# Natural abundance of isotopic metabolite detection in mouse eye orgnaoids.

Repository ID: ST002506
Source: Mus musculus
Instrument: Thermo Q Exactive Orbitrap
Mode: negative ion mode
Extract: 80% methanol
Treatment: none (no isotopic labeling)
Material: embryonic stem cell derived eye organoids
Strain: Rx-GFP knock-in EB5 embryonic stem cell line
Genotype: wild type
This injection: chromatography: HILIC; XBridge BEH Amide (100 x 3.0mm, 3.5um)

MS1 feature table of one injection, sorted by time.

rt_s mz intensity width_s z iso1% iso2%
204 137.0607 1.0e5 17 - - -
204 318.1169 9.6e4 7 - - -
204 453.1325 9.2e4 13 - - -
206 229.0356 8.2e5 7 - - -
206 149.0551 4.8e5 95 - - -
206 137.0243 3.4e5 13 - - -
206 146.0247 2.6e5 12 - - -
206 117.0192 2.1e5 91 - - -
206 94.9813 1.6e5 23 - - -
206 289.0569 1.4e5 7 - - -
206 139.0763 1.0e5 20 - - -
206 143.0348 8.1e4 22 - - -
206 172.0980 6.8e4 25 - - -
206 115.0495 6.7e4 27 - - -
206 119.0249 6.6e4 33 - - -
206 156.0667 6.4e4 25 - - -
206 199.0070 6.1e4 7 - - -
207 113.0606 2.2e5 17 - - -
207 300.2179 2.2e5 8 - - -
207 255.0877 1.8e5 10 - - -
207 185.0819 1.8e5 17 - - -
207 157.0870 1.4e5 36 - - -
207 529.1371 1.4e5 8 - - -
207 545.1099 1.2e5 7 - - -
207 116.0627 1.0e5 90 - - -
207 120.0665 7.0e4 30 - - -
209 271.2276 5.7e5 15 1 16 -
209 293.1756 2.9e5 10 - - -
209 124.0403 2.5e5 95 - - -
209 272.1687 1.3e5 7 - - -
209 89.0344 1.0e5 25 - - -
209 197.0819 9.1e4 10 - - -
209 116.0353 8.0e4 28 - - -
209 303.1448 6.3e4 15 - - -
209 92.0586 4.7e4 18 - - -
211 150.0019 1.6e5 15 - - -
211 180.9198 1.5e5 7 - - -
211 178.9228 1.5e5 7 - - -
211 150.0560 1.5e5 22 - - -
211 136.0404 1.3e5 13 - - -
211 112.0404 1.2e5 97 - - -
211 241.1807 1.2e5 15 - - -
211 222.9124 1.1e5 8 - - -
211 224.9095 1.1e5 8 - - -
211 157.9942 1.1e5 33 - - -
211 253.0152 8.8e4 12 - - -
211 127.0399 8.5e4 27 - - -
211 233.0831 8.3e4 8 - - -
211 99.0096 7.6e4 7 - - -
211 141.9236 6.5e4 15 - - -
211 116.0757 5.7e4 20 - - -
211 201.0766 4.9e4 13 - - -
211 130.1269 4.7e4 23 - - -
212 83.0253 9.1e5 7 - - -
212 258.1531 6.0e5 8 1 20 -
212 109.0406 3.8e5 15 - - -
212 497.1669 3.2e5 8 - - -
212 124.0516 3.1e5 7 - - -
212 174.0559 2.8e5 7 - - -
212 97.0416 2.3e5 7 - - -
212 92.0261 2.1e5 7 - - -
212 136.0515 2.0e5 25 - - -
212 68.0141 1.8e5 95 - - -
212 222.1134 1.8e5 7 - - -
212 283.0284 1.8e5 38 - - -
212 159.0662 1.8e5 18 - - -
212 122.0235 1.6e5 70 - - -
212 179.0713 1.5e5 13 - - -
212 120.0567 1.4e5 56 - - -
212 148.0516 1.4e5 15 - - -
212 289.1653 1.3e5 22 - - -
212 82.0301 1.3e5 40 - - -
212 130.0411 1.2e5 17 - - -
212 123.0563 1.2e5 51 - - -
212 172.9578 1.2e5 22 - - -
212 249.0773 1.0e5 10 - - -
212 319.1585 1.0e5 7 - - -
212 255.1001 9.1e4 8 - - -
212 110.0360 8.0e4 15 - - -
212 311.2228 7.9e4 17 - - -
212 69.0094 7.7e4 27 - - -
212 116.0253 7.5e4 17 - - -
212 317.1606 7.4e4 12 - - -
212 134.0360 7.0e4 20 - - -
212 133.0519 6.8e4 17 - - -
212 265.0745 6.7e4 23 - - -
212 94.0305 6.5e4 13 - - -
212 141.0226 6.0e4 10 - - -
212 171.0666 5.9e4 18 - - -
212 141.0214 5.7e4 10 - - -
212 318.7375 5.5e4 12 - - -
212 151.0512 5.3e4 12 - - -
212 184.0727 5.0e4 17 - - -
214 167.0615 2.4e5 10 - - -
214 449.1507 2.3e5 8 - - -
214 99.0073 2.1e5 32 - - -
214 139.0512 1.4e5 78 - - -
214 233.1756 1.4e5 12 - - -
214 227.1651 1.4e5 13 - - -
214 181.0771 1.2e5 10 - - -
214 236.9921 1.1e5 23 - - -
214 137.0356 1.1e5 15 - - -
214 175.1339 9.4e4 10 - - -
214 149.0647 5.0e4 18 - - -
214 181.0095 4.9e4 10 - - -
216 61.0204 6.4e5 65 - - -
216 91.0317 3.7e5 7 - - -
216 241.0719 3.1e5 8 - - -
216 89.0481 1.9e5 15 - - -
216 89.0154 1.3e5 30 - - -
216 229.1443 1.0e5 28 - - -
216 134.9434 6.7e4 12 - - -
216 92.0380 6.2e4 7 - - -
216 88.9373 5.8e4 7 - - -
217 273.0489 3.8e5 7 - - -
217 506.2887 1.8e5 12 - - -
217 94.9257 1.2e5 28 - - -
217 526.2569 1.2e5 12 - - -
217 123.0451 1.0e5 12 - - -
217 370.2963 9.1e4 7 - - -
217 261.1341 8.7e4 20 - - -
217 302.0355 8.3e4 7 - - -
217 108.9018 7.4e4 26 - - -
217 181.0539 7.3e4 7 - - -
217 113.0242 7.0e4 22 - - -
217 141.0665 4.8e4 17 - - -
219 89.0280 3.1e5 18 - - -
219 143.0713 2.2e5 15 - - -
219 89.0351 1.1e5 13 - - -
219 265.1408 8.0e4 26 - - -
219 141.0112 5.7e4 18 - - -
219 121.0505 5.3e4 12 - - -
219 416.0224 4.7e4 26 - - -
219 129.0770 4.5e4 16 - - -
219 131.0843 3.9e4 15 - - -
221 213.1495 5.1e5 10 - - -
221 91.0226 3.4e5 17 - - -
221 746.5160 2.6e5 10 - - -
221 239.0325 2.5e5 8 - - -
221 177.0921 1.7e5 7 - - -
221 315.2543 1.5e5 7 - - -
221 189.1131 1.3e5 10 - - -
221 163.0400 1.2e5 8 - - -
221 126.0560 1.1e5 32 - - -
221 130.0824 9.9e4 27 - - -
221 774.5457 8.3e4 20 - - -
221 267.1235 8.1e4 8 - - -
221 114.0195 5.1e4 12 - - -
221 116.0673 4.5e4 13 - - -
221 132.0301 3.5e4 12 - - -
222 211.0102 7.2e5 7 - - -
222 202.9671 7.1e5 7 - - -
222 204.9642 5.0e5 7 - - -
222 816.5808 4.1e5 13 - - -
222 187.1339 2.0e5 12 - - -
222 110.9756 2.0e5 7 - - -
222 842.5986 1.9e5 10 - - -
222 748.5340 1.9e5 10 - - -
222 764.5266 1.8e5 8 - - -
222 110.9579 1.7e5 5 - - -
222 720.5017 1.6e5 10 - - -
222 840.5831 1.4e5 7 - - -
222 201.1495 1.3e5 17 - - -
222 141.0920 1.2e5 17 - - -
222 375.0322 1.0e5 7 - - -
222 198.1499 7.3e4 20 - - -
222 218.9619 7.2e4 5 - - -
222 191.1121 7.1e4 13 - - -
222 129.0381 5.7e4 12 - - -
222 360.0642 3.8e4 15 - - -
224 241.0729 8.9e5 7 - - -
224 148.9557 5.4e5 5 - - -
224 165.0557 4.8e5 7 - - -
224 154.0145 4.8e5 5 - - -
224 509.2882 3.9e5 5 - - -
224 172.0403 3.9e5 5 - - -
224 164.0354 3.8e5 8 - - -
224 270.9543 3.6e5 7 - - -
224 173.1182 3.6e5 8 - - -
224 158.9773 3.3e5 7 - - -
224 201.1131 3.2e5 7 - - -
224 270.2072 3.0e5 12 - - -
224 272.9515 2.9e5 7 - - -
224 160.9743 2.8e5 7 - - -
224 171.1027 2.6e5 10 - - -
224 159.1026 2.6e5 7 - - -
224 149.0608 2.5e5 10 - - -
224 185.1186 2.3e5 7 - - -
224 393.1965 2.1e5 7 - - -
224 243.1235 1.7e5 8 - - -
224 257.1393 1.7e5 8 - - -
224 215.1651 1.6e5 13 - - -
224 241.1442 1.6e5 7 - - -
224 199.0975 1.1e5 12 - - -
224 275.1499 1.1e5 22 - - -
224 173.0820 1.0e5 10 - - -
224 127.0764 9.8e4 10 - - -
224 217.1083 9.6e4 12 - - -
224 213.1132 9.5e4 5 - - -
224 179.0938 8.1e4 8 - - -
